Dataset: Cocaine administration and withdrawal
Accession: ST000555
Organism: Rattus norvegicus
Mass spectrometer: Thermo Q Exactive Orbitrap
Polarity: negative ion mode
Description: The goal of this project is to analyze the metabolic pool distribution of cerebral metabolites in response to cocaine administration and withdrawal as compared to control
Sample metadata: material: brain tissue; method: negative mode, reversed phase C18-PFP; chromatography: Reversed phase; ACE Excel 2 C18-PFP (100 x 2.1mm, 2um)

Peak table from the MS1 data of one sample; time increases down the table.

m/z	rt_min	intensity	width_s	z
539.1	2.10	1.0e4	2	-
654.1	2.10	6.0e3	2	1
164.2	2.10	5.9e3	3	-
664.1	2.10	5.9e3	3	-
652.7	2.11	1.4e4	4	-
544.9	2.12	1.8e4	3	1
288.2	2.12	1.7e4	3	-
617.1	2.12	1.2e4	2	1
576.2	2.12	1.2e4	3	1
845.1	2.12	8.5e3	3	1
807.1	2.12	5.7e3	2	1
645.1	2.13	2.7e4	3	1
735.2	2.13	1.1e4	3	1
378.3	2.13	9.7e3	2	-
682.4	2.13	7.8e3	2	-
616.2	2.13	7.3e3	2	-
833.1	2.13	7.2e3	4	-
943.8	2.13	3.4e4	2	1
737.4	2.13	1.5e4	2	1
394.2	2.13	1.2e4	2	-
810.7	2.13	1.1e4	2	-
874.1	2.13	9.5e3	2	-
153.1	2.13	9.2e3	2	-
921.1	2.13	8.7e3	4	-
673.2	2.13	7.6e3	8	-
663.0	2.13	7.5e3	4	-
744.3	2.13	7.1e3	3	-
959.3	2.13	6.2e3	2	1
570.3	2.13	6.0e3	2	-
795.9	2.14	4.2e4	2	1
587.3	2.14	2.2e4	2	1
891.9	2.14	2.0e4	3	-
524.1	2.14	1.9e4	3	-
392.1	2.14	1.8e4	2	-
753.0	2.14	1.6e4	2	1
812.0	2.14	1.5e4	2	1
315.2	2.14	1.5e4	2	-
454.1	2.14	1.4e4	2	-
773.0	2.14	1.0e4	3	-
954.1	2.14	9.6e3	2	1
201.1	2.14	8.3e3	4	-
615.1	2.14	8.2e3	3	-
692.1	2.14	7.5e3	2	1
523.3	2.14	6.0e3	4	-
744.0	2.14	5.6e3	3	-
884.0	2.14	5.5e3	2	-
439.3	2.15	4.7e4	2	1
604.1	2.15	2.5e4	2	1
603.5	2.15	2.4e4	2	-
563.2	2.15	1.6e4	2	-
999.6	2.15	1.5e4	2	-
795.3	2.15	1.3e4	2	-
297.1	2.15	1.2e4	2	-
658.0	2.15	1.1e4	2	-
880.3	2.15	1.1e4	2	-
879.4	2.15	1.1e4	3	-
772.1	2.15	1.0e4	3	-
254.2	2.15	1.0e4	3	-
283.2	2.15	1.0e4	2	-
359.2	2.15	9.8e3	2	1
858.3	2.15	7.7e3	4	-
401.1	2.15	6.6e3	1	-
379.2	2.15	6.6e3	3	-
664.2	2.15	6.4e3	2	-
656.2	2.15	6.0e3	6	-
745.0	2.15	5.9e3	3	-
731.0	2.15	3.7e4	2	1
253.1	2.15	1.8e4	3	-
275.1	2.15	1.5e4	2	-
792.1	2.15	1.5e4	3	1
438.3	2.15	1.3e4	4	-
790.8	2.15	1.2e4	3	-
335.2	2.15	9.7e3	3	-
474.3	2.15	9.6e3	3	-
455.3	2.15	9.3e3	2	-
720.2	2.15	9.3e3	5	-
805.0	2.15	9.2e3	2	1
855.1	2.15	9.2e3	3	-
596.3	2.15	8.0e3	2	-
620.4	2.15	7.4e3	2	1
670.2	2.15	7.3e3	2	-
299.4	2.15	7.1e3	3	-
231.2	2.15	6.3e3	3	-
522.4	2.15	6.2e3	3	-
984.3	2.15	6.2e3	3	-
895.2	2.15	5.8e3	2	-
574.1	2.16	4.8e4	4	1
643.4	2.16	4.0e4	2	1
434.2	2.16	3.9e4	2	1
548.3	2.16	2.2e4	3	-
560.9	2.16	2.1e4	2	-
642.3	2.16	1.8e4	3	-
686.4	2.16	1.4e4	2	1
559.1	2.16	1.1e4	3	-
998.4	2.16	1.1e4	6	-
854.3	2.16	9.8e3	3	-
316.2	2.16	9.4e3	3	-
591.2	2.16	9.2e3	3	-
660.4	2.16	8.8e3	2	1
666.9	2.16	8.4e3	2	-
697.7	2.16	8.1e3	2	1
962.8	2.16	7.0e3	3	-
868.1	2.16	6.7e3	3	-
681.4	2.16	6.5e3	4	-
696.7	2.16	6.4e3	2	-
592.2	2.16	6.2e3	3	1
595.4	2.16	6.2e3	2	-
368.1	2.16	6.1e3	2	-
330.1	2.16	6.0e3	2	-
881.8	2.16	6.0e3	4	-
245.2	2.16	5.7e3	3	-
638.3	2.17	4.6e4	2	1
500.4	2.17	4.4e4	2	1
637.4	2.17	1.8e4	2	-
856.4	2.17	1.7e4	3	-
844.1	2.17	1.7e4	3	-
473.2	2.17	1.5e4	3	-
885.3	2.17	1.2e4	3	-
864.2	2.17	1.2e4	2	1
654.5	2.17	9.1e3	4	-
869.0	2.17	8.2e3	3	-
843.1	2.17	7.9e3	3	-
314.2	2.17	7.3e3	2	-
475.2	2.17	6.9e3	4	-
599.0	2.17	6.2e3	5	-
116.1	2.17	6.1e3	3	-
962.1	2.17	5.7e3	5	-
839.2	2.17	3.7e4	2	1
178.2	2.17	3.1e4	2	-
827.6	2.17	2.2e4	3	1
884.9	2.17	1.3e4	3	-
707.0	2.17	1.2e4	2	1
384.0	2.17	1.1e4	3	-
817.3	2.17	1.0e4	2	1
249.1	2.17	9.2e3	3	-
899.3	2.17	8.2e3	8	-
652.9	2.17	8.1e3	4	-
302.2	2.17	8.0e3	3	-
517.7	2.17	7.4e3	3	-
349.2	2.17	6.5e3	3	-
975.6	2.17	6.1e3	4	-
803.1	2.17	5.7e3	2	-
860.2	2.18	2.4e4	3	1
630.7	2.18	2.3e4	2	1
859.3	2.18	2.0e4	3	-
301.0	2.18	1.7e4	2	-
875.5	2.18	1.4e4	3	-
350.3	2.18	1.4e4	2	-
445.2	2.18	1.3e4	3	1
339.3	2.18	1.3e4	3	-
562.1	2.18	1.3e4	3	-
551.3	2.18	1.3e4	3	1
844.4	2.18	1.0e4	2	-
653.3	2.18	9.5e3	4	-
828.3	2.18	9.0e3	2	-
506.2	2.18	8.6e3	2	-
371.2	2.18	8.4e3	2	-
655.5	2.18	8.1e3	2	-
324.3	2.18	8.1e3	2	-
374.2	2.18	8.1e3	2	-
973.9	2.18	8.0e3	2	1
867.6	2.18	7.6e3	3	-
888.3	2.18	7.1e3	4	1
376.2	2.18	7.1e3	2	-
281.3	2.18	6.9e3	4	-
836.8	2.18	6.7e3	2	-
877.2	2.18	6.6e3	3	-
910.2	2.18	6.4e3	2	-
611.1	2.18	6.2e3	3	-
346.2	2.18	6.1e3	1	-
611.8	2.18	6.1e3	2	-
936.9	2.18	6.1e3	3	-
760.5	2.18	5.9e3	4	-
528.2	2.18	5.8e3	5	-
675.2	2.18	5.7e3	4	-
162.1	2.18	5.5e3	3	-
241.2	2.19	3.4e4	2	1
563.1	2.19	1.6e4	2	-
505.1	2.19	1.3e4	3	-
904.5	2.19	9.8e3	3	1
582.0	2.19	9.2e3	2	-
600.5	2.19	7.9e3	2	-
529.3	2.19	7.1e3	3	-
676.2	2.19	6.8e3	3	-
258.1	2.19	2.6e4	2	1
265.1	2.19	1.2e4	2	-
260.2	2.19	1.1e4	2	-
926.5	2.19	8.3e3	2	1
694.3	2.19	5.7e3	3	1
288.1	2.20	7.6e3	3	-
830.2	2.22	1.1e4	3	1
297.1	2.22	9.1e3	2	-
396.2	2.22	1.5e4	3	-
712.3	2.22	1.4e4	3	-
654.0	2.22	1.1e4	2	-
735.2	2.22	1.1e4	2	1
737.3	2.22	7.7e3	2	-
454.2	2.22	6.2e3	2	-
584.1	2.22	6.1e3	3	1
416.2	2.23	2.0e4	2	-
417.3	2.23	1.1e4	2	1
458.1	2.23	8.8e3	5	-
461.2	2.23	7.3e3	6	-
770.4	2.23	6.1e3	5	-
583.2	2.23	5.7e3	7	-
651.2	2.24	2.1e4	2	-
719.2	2.24	6.9e3	5	-
608.0	2.25	2.3e4	2	1
358.2	2.25	2.0e4	3	-
607.2	2.25	1.5e4	2	-
606.0	2.25	1.1e4	2	-
414.2	2.25	1.0e4	3	-
122.1	2.25	8.3e3	2	-
782.5	2.26	1.8e4	3	-
367.2	2.26	1.2e4	2	1
728.0	2.26	6.0e3	4	-
455.2	2.26	1.8e4	2	1
271.1	2.26	1.1e4	2	-
521.2	2.26	1.1e4	2	1
411.2	2.26	7.9e3	4	-
352.2	2.26	6.7e3	2	1
426.1	2.26	6.3e3	2	-
285.1	2.26	5.6e3	2	-
282.2	2.27	1.3e4	2	-
192.1	2.27	7.9e3	4	-
450.2	2.28	1.9e4	4	1
806.2	2.28	6.4e3	5	-
354.3	2.28	6.2e3	3	-
423.2	2.29	3.5e4	2	1
784.2	2.29	2.2e4	2	1
516.3	2.29	9.3e3	2	-
862.4	2.29	9.2e3	4	-
388.3	2.29	8.7e3	1	-
398.2	2.29	6.6e3	4	-
269.2	2.29	5.8e3	2	-
389.0	2.29	4.2e4	2	1
397.2	2.29	1.3e4	2	-
384.2	2.29	8.1e3	3	-
234.1	2.29	7.6e3	3	-
862.9	2.30	1.2e4	4	-
815.4	2.31	1.4e4	4	-
417.2	2.31	7.9e3	3	-
282.2	2.31	7.3e3	3	-
816.9	2.31	7.2e3	4	-
299.2	2.31	5.7e3	3	-
550.3	2.32	8.6e3	2	-
506.2	2.32	6.4e3	3	-
328.1	2.32	6.1e3	3	-
258.1	2.33	2.6e4	2	1
233.1	2.33	2.0e4	2	-
358.1	2.33	1.0e4	2	-
608.2	2.33	8.0e3	3	-
265.1	2.33	1.1e4	3	1
281.2	2.33	5.9e3	6	-
388.1	2.34	1.1e4	2	-
477.2	2.35	2.0e4	2	1
122.0	2.36	4.2e4	2	-
373.1	2.36	1.6e4	2	-
729.2	2.36	9.6e3	3	-
666.1	2.36	6.6e3	3	-
248.0	2.36	2.2e4	2	-
330.2	2.36	7.3e3	2	1
394.2	2.37	1.2e4	2	1
326.1	2.37	1.2e4	4	-
272.1	2.37	1.1e4	2	-
310.2	2.37	6.5e3	2	-
468.1	2.37	6.3e3	2	-
389.1	2.38	4.0e4	2	1
765.7	2.38	1.4e4	2	1
383.2	2.38	1.1e4	2	-
178.1	2.38	6.6e3	2	-
354.2	2.39	3.8e4	2	1
801.4	2.39	9.6e3	5	1
572.1	2.39	8.9e3	3	-
222.0	2.39	7.3e3	2	-
325.1	2.39	7.1e3	3	-
269.2	2.40	4.4e4	2	1
458.1	2.40	1.1e4	2	1
648.2	2.40	1.1e4	4	1
466.2	2.40	9.8e3	2	-
729.0	2.40	1.2e4	6	1
874.1	2.40	8.7e3	3	1
463.3	2.41	1.0e4	3	1
370.2	2.41	7.9e3	2	1
740.1	2.41	6.3e3	4	-
322.1	2.42	3.5e4	2	1
260.1	2.42	2.8e4	2	-
862.2	2.42	9.7e3	2	-
873.3	2.42	6.8e3	3	-
583.0	2.42	6.7e3	2	-
170.1	2.42	6.3e3	2	-
792.6	2.43	9.4e3	3	-
165.0	2.43	8.9e3	2	-
192.0	2.43	3.4e4	2	1
253.2	2.43	1.1e4	3	-
288.2	2.43	1.0e4	2	1
919.7	2.43	9.5e3	3	1
327.1	2.43	6.3e3	3	-
793.2	2.43	6.1e3	9	-
792.3	2.43	5.8e3	2	-
261.1	2.44	1.0e4	2	-
275.2	2.45	1.3e4	1	-
506.2	2.45	1.2e4	2	1
227.1	2.46	9.9e3	3	-
880.1	2.47	7.7e3	4	-
457.1	2.47	7.1e3	2	-
378.1	2.47	6.5e3	2	-
468.1	2.47	6.0e3	3	-
446.2	2.47	1.1e4	2	1
273.1	2.47	1.0e4	2	-
417.3	2.47	8.6e3	2	1
907.6	2.48	5.6e3	2	1
690.2	2.49	9.4e3	3	1
410.0	2.49	7.4e3	2	-
774.0	2.49	5.6e3	3	-
915.0	2.50	7.4e3	5	-
351.1	2.51	2.3e4	2	1
402.1	2.51	1.0e4	3	1
450.3	2.51	1.0e4	3	1
363.1	2.51	9.8e3	3	-
373.2	2.51	6.4e3	8	-
515.2	2.51	5.6e3	2	-
884.5	2.51	3.5e4	2	1
912.4	2.51	1.9e4	3	1
126.1	2.51	1.4e4	2	-
245.0	2.51	9.4e3	2	-
834.6	2.51	5.6e3	7	-
954.2	2.52	8.0e3	2	1
265.1	2.52	6.7e3	2	-
279.2	2.52	6.4e3	3	-
822.6	2.53	2.6e4	2	1
862.6	2.53	9.2e3	2	-
923.6	2.53	6.6e3	6	-
975.1	2.53	6.2e3	2	-
864.0	2.53	6.1e3	3	1
284.2	2.53	6.0e3	2	-
221.0	2.54	2.3e4	2	1
144.0	2.54	1.5e4	2	-
214.1	2.54	1.0e4	2	-
976.1	2.54	6.2e3	3	1
661.5	2.55	1.3e4	3	-
427.3	2.55	8.6e3	3	1
915.7	2.55	7.7e3	3	-
462.2	2.55	6.4e3	2	-
576.2	2.56	9.1e3	4	-
389.2	2.57	1.2e4	2	1
724.0	2.57	6.0e3	3	-
265.2	2.58	9.8e3	2	1
728.8	2.58	9.1e3	3	-
215.1	2.58	8.6e3	3	-
385.2	2.58	7.4e3	2	-
441.1	2.58	7.1e3	7	1
302.1	2.58	5.7e3	2	-
486.1	2.59	1.6e4	3	1
829.1	2.59	1.5e4	4	1
226.2	2.59	8.9e3	21	-
833.4	2.59	3.5e4	2	-
454.0	2.59	1.0e4	3	-
512.1	2.59	6.6e3	4	-
436.2	2.60	1.8e4	3	-
851.2	2.60	1.2e4	3	1
935.5	2.60	7.8e3	3	-
271.2	2.61	1.4e4	3	1
500.2	2.61	7.5e3	5	-
873.1	2.61	7.0e3	4	-
871.3	2.61	6.5e3	3	-
592.3	2.61	5.7e3	2	1
858.7	2.62	3.4e4	3	-
751.5	2.62	1.1e4	3	1
869.3	2.62	1.0e4	4	1
880.1	2.62	6.8e3	4	1
477.2	2.62	6.2e3	3	-
288.1	2.63	1.3e4	2	-
762.0	2.63	7.9e3	3	1
123.0	2.63	6.0e3	2	-
945.4	2.63	5.8e3	2	-
194.1	2.63	3.7e4	2	1
750.9	2.63	3.3e4	2	1
411.1	2.63	1.4e4	2	1
766.9	2.63	9.6e3	3	1
503.2	2.63	8.6e3	3	-
803.7	2.63	7.3e3	3	-
801.1	2.63	6.9e3	4	1
429.0	2.63	6.3e3	3	1
777.4	2.63	6.0e3	2	-
773.5	2.63	5.7e3	6	-
225.2	2.64	5.0e4	22	-
796.9	2.64	7.2e3	4	-
628.0	2.64	6.7e3	3	-
501.2	2.65	6.7e3	3	-
610.1	2.65	6.2e3	2	-
319.2	2.66	7.3e3	4	-
887.2	2.66	5.8e3	5	-
241.2	2.66	5.8e3	2	-
886.7	2.67	1.3e4	3	-
897.2	2.67	6.9e3	4	1
648.4	2.67	6.1e3	2	-
886.3	2.67	6.0e3	7	-
271.2	2.68	1.5e4	2	-
916.0	2.68	7.5e3	5	-
